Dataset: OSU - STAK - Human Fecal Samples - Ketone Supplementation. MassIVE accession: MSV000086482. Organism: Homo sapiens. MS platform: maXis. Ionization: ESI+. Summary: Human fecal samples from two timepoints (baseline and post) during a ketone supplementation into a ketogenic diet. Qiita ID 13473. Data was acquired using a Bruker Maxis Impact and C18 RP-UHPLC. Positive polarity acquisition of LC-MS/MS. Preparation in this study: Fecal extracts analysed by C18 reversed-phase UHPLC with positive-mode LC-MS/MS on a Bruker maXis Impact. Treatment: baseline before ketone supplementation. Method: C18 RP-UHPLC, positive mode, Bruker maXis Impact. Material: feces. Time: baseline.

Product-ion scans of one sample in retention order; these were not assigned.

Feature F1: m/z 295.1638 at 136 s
strong (>30%): 136.0759
medium (5-30%): 137.0820 129.1004 119.0478 91.0529 84.0784

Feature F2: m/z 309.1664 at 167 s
strong (>30%): 251.0915 175.0394 139.0383
medium (5-30%): 252.0947 246.0773 207.0629 190.0678 173.0545 163.0433 162.0549 151.0396 147.0437 134.0351 129.1007 129.0243 120.0826 112.0865 111.0449 110.0651 109.0678 84.0818 70.0667
weak (<5%): 236.0712

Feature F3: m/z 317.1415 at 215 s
strong (>30%): 239.1040 179.0704 161.0603 149.0594 145.0649 133.0646 107.0483 105.0328
medium (5-30%): 282.1182 281.1178 263.1034 260.1180 255.1088 252.0841 224.0889 222.1035 221.0948 212.1143 196.1030 188.0741 187.0759 180.1020 173.0597 162.0634 159.0829 150.0608 146.0636 139.1114 134.0659 131.0862 117.0738 108.0531 105.0684

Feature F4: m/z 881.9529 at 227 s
strong (>30%): 187.1083
medium (5-30%): 610.3153 529.2631 511.2499 428.2110 357.1797 316.1517 305.1903 298.1401 244.0924 216.0966 209.0936 188.1128 181.0991 129.1000 102.0581 86.0958
weak (<5%): 835.3887 706.3459 667.3394 628.3303 593.2991 593.2583 493.2447 490.1936 489.2365 358.1807 330.1317 329.1808 299.1423 259.1139 215.1400 148.0602 143.1180 123.0450 84.0810

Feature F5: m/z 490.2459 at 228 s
strong (>30%): 251.0916
medium (5-30%): 253.1032 252.0952 207.0667 180.1022 136.0743
weak (<5%): 490.2446 432.1708 331.0798 303.1705 197.0765 168.1029 149.0598 138.0642 137.0615 129.1025 100.0209 86.0943

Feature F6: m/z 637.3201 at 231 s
strong (>30%): 637.3240 344.1733 343.1660
medium (5-30%): 512.2391 470.2614 469.2577 345.1768
weak (<5%): 513.2430 468.2526 346.1780

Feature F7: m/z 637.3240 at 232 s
strong (>30%): 637.3230 344.1732 343.1654
medium (5-30%): 512.2392 470.2611 469.2572 345.1758
weak (<5%): 513.2429 468.2485 346.1790

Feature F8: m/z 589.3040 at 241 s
strong (>30%): 421.2354 419.2204 297.1587
medium (5-30%): 589.3027 587.2868 464.2231 422.2401 420.2251 418.2161 406.2116 404.1976 298.1651 282.1389 281.1280 271.1445
weak (<5%): 586.2462 543.3425 465.2325 462.1507 407.2214 405.2003 316.1201 299.1703 269.1317 261.1593 232.1468 226.1169 197.0657 181.0507 180.1017 166.0853 136.0712 129.1023 120.0808 110.0687 70.0639

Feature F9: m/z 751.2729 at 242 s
strong (>30%): 619.2278 496.1582 495.1524 370.1285
medium (5-30%): 751.2739 627.1929 621.2348 620.2308 497.1607 494.1474 477.1383 371.1331 316.1296 288.1361 229.1557 180.1012
weak (<5%): 629.2124 628.2016 609.1779 601.2101 498.1552 479.1605 478.1459 449.1521 422.1231 411.1960 372.1330 369.1203 298.1121 245.1290 244.1317 217.1358 207.1114 157.0614 129.1024 120.0823

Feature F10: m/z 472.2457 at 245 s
strong (>30%): 180.1025
medium (5-30%): 347.1610 303.1714 181.1061 168.0657
weak (<5%): 469.3130 348.1634 346.1293 304.1740 168.1015 156.0753 124.0760

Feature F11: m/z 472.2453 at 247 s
strong (>30%): 180.1023
medium (5-30%): 347.1613 303.1713 181.1057 168.0662
weak (<5%): 348.1644 304.1762 124.0755

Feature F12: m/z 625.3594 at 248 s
strong (>30%): 622.0295 593.3344 468.2508
medium (5-30%): 623.0329 594.3370 558.0188 540.0067 469.2524 345.1786 344.1735 343.1666 301.1541
weak (<5%): 625.3633 595.3398 541.0082 477.9907 475.9954 470.2581 467.2425 466.2361 455.9886 413.9785 393.9724 329.1513
